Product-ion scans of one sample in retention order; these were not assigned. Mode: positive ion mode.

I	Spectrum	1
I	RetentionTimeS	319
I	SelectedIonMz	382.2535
Masse 91.0570 Int. 22.0
Masse 98.9850 Int. 29.3
Masse 104.0655 Int. 18.9
Masse 135.1207 Int. 22.5
Masse 177.1247 Int. 26.8
Masse 192.1369 Int. 31.0
Masse 265.2526 Int. 100.0
Masse 266.2566 Int. 17.7
Masse 290.2036 Int. 34.4
Masse 364.2062 Int. 20.0

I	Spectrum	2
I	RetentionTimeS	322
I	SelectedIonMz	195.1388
Masse 81.0641 Int. 82.5
Masse 91.0532 Int. 48.7
Masse 95.0444 Int. 52.5
Masse 147.1100 Int. 40.0
Masse 149.1127 Int. 77.5
Masse 149.1441 Int. 62.5
Masse 159.1245 Int. 60.0
Masse 160.1243 Int. 100.0
Masse 177.0774 Int. 28.7
Masse 177.1240 Int. 27.5

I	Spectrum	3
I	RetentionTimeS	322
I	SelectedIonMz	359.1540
Masse 105.0277 Int. 32.2
Masse 121.0287 Int. 31.7
Masse 149.0635 Int. 35.2
Masse 150.0581 Int. 30.4
Masse 163.0741 Int. 88.7
Masse 179.0681 Int. 100.0
Masse 191.0658 Int. 31.3
Masse 192.1108 Int. 27.4
Masse 237.1212 Int. 29.6
Masse 307.2221 Int. 35.6

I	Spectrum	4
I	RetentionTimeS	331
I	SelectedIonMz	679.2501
Masse 337.1041 Int. 49.7
Masse 338.1076 Int. 13.3
Masse 365.1356 Int. 100.0
Masse 366.1410 Int. 28.7

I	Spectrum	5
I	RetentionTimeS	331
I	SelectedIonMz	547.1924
Masse 233.0774 Int. 17.0
Masse 337.1049 Int. 100.0
Masse 338.1038 Int. 16.9
Masse 545.3130 Int. 5.3
Masse 545.3553 Int. 4.8

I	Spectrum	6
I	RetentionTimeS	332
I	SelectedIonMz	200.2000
Masse 85.0994 Int. 100.0
Masse 99.0869 Int. 34.6
Masse 113.0995 Int. 30.4
Masse 141.1612 Int. 70.6
Masse 182.1830 Int. 31.8
Masse 196.9956 Int. 19.2
Masse 200.2039 Int. 59.3

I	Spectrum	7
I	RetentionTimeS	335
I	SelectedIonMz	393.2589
Masse 175.1162 Int. 5.9
Masse 233.0841 Int. 8.0
Masse 277.1081 Int. 6.0
Masse 291.1989 Int. 10.2
Masse 303.2330 Int. 7.8
Masse 349.2120 Int. 6.6
Masse 356.2280 Int. 7.2
Masse 391.2130 Int. 11.2
Masse 391.2509 Int. 7.9
Masse 393.2602 Int. 100.0

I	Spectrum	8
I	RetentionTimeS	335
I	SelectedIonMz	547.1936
Masse 233.0769 Int. 17.1
Masse 234.0826 Int. 6.1
Masse 337.1038 Int. 100.0
Masse 338.1055 Int. 16.7
Masse 545.3322 Int. 7.5

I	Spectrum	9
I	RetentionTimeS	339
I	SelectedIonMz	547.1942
Masse 233.0806 Int. 25.1
Masse 234.0865 Int. 4.0
Masse 333.2025 Int. 4.3
Masse 337.1049 Int. 100.0
Masse 338.1099 Int. 20.4
Masse 545.1707 Int. 8.3
Masse 545.3486 Int. 12.8

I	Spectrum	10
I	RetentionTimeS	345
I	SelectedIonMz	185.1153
Masse 144.1425 Int. 7.6
Masse 185.1138 Int. 100.0

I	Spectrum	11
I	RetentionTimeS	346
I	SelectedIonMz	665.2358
Masse 277.2013 Int. 6.7
Masse 337.1051 Int. 100.0
Masse 338.1012 Int. 23.8
Masse 349.1853 Int. 6.0
Masse 351.1224 Int. 88.3
Masse 352.1244 Int. 19.1
Masse 353.1447 Int. 10.4
Masse 353.2422 Int. 5.7
Masse 663.3442 Int. 5.5
Masse 663.4279 Int. 19.4

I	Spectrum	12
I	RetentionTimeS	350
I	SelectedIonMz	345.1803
Masse 104.9828 Int. 4.7
Masse 105.0354 Int. 16.1
Masse 163.0451 Int. 6.3
Masse 163.0769 Int. 94.9
Masse 164.0765 Int. 16.5
Masse 165.0843 Int. 7.7
Masse 223.0992 Int. 4.9
Masse 273.2058 Int. 5.7
Masse 343.2512 Int. 8.0
Masse 345.1761 Int. 100.0

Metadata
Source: Homo sapiens
MS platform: maXis
Preparation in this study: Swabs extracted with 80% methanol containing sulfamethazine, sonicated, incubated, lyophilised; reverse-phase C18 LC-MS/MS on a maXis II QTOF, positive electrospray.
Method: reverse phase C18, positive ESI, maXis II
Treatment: decomposition of donor body outdoors
Material: skin swab
Extract: 80% methanol
Clinical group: deceased
Project: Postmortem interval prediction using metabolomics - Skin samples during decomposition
